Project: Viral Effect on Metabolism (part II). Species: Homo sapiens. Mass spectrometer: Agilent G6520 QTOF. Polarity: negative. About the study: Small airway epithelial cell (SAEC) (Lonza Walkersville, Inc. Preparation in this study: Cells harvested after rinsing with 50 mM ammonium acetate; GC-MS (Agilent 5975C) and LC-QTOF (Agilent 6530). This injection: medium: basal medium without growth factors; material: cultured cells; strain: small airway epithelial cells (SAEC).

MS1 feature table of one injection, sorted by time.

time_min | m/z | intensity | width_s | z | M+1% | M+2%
16.43 | 448.270 | 1.1e3 | 12 | - | - | -
16.44 | 199.168 | 1.0e3 | 6 | - | - | -
16.46 | 230.994 | 1.1e3 | 20 | - | - | -
16.51 | 391.250 | 1.2e3 | 28 | - | - | -
16.51 | 610.056 | 1.1e3 | 10 | - | - | -
16.53 | 177.040 | 2.2e3 | 12 | - | - | -
16.53 | 450.311 | 1.4e3 | 157 | - | - | -
16.54 | 626.042 | 1.4e3 | 10 | 1 | 30 | -
16.56 | 285.042 | 1.3e3 | 11 | - | - | -
16.58 | 435.285 | 2.0e3 | 71 | 1 | 32 | -
16.58 | 489.272 | 1.5e3 | 30 | - | - | -
16.58 | 156.948 | 1.1e3 | 7 | - | - | -
16.58 | 475.298 | 1.1e3 | 18 | - | - | -
16.59 | 489.279 | 1.2e3 | 12 | - | - | -
16.61 | 171.139 | 1.7e3 | 313 | - | - | -
16.63 | 134.971 | 1.1e3 | 53 | - | - | -
16.64 | 263.037 | 1.5e3 | 151 | - | - | -
16.66 | 461.289 | 1.3e3 | 44 | - | - | -
16.66 | 365.232 | 1.1e3 | 6 | - | - | -
16.66 | 253.074 | 9.8e2 | 17 | - | - | -
16.68 | 258.923 | 1.9e3 | 18 | - | - | -
16.69 | 232.923 | 2.3e3 | 15 | - | - | -
16.69 | 247.056 | 1.6e3 | 8 | - | - | -
16.71 | 134.926 | 1.2e3 | 22 | - | - | -
16.71 | 176.934 | 1.1e3 | 10 | - | - | -
16.73 | 78.959 | 3.1e3 | 20 | - | - | -
16.73 | 291.031 | 1.6e3 | 17 | - | - | -
16.73 | 272.869 | 1.0e3 | 9 | - | - | -
16.74 | 216.928 | 1.4e3 | 12 | - | - | -
16.74 | 199.169 | 1.1e3 | 15 | - | - | -
16.76 | 118.952 | 1.8e3 | 20 | - | - | -
16.76 | 234.912 | 1.1e3 | 14 | - | - | -
16.78 | 531.273 | 1.5e3 | 22 | - | - | -
16.78 | 130.994 | 9.6e2 | 67 | - | - | -
16.81 | 196.927 | 1.1e3 | 17 | - | - | -
16.81 | 137.026 | 9.9e2 | 10 | - | - | -
16.83 | 181.009 | 1.5e3 | 13 | - | - | -
16.83 | 156.947 | 1.0e3 | 10 | - | - | -
16.83 | 253.215 | 9.7e2 | 16 | - | - | -
16.84 | 671.081 | 2.1e3 | 13 | 1 | 32 | 25
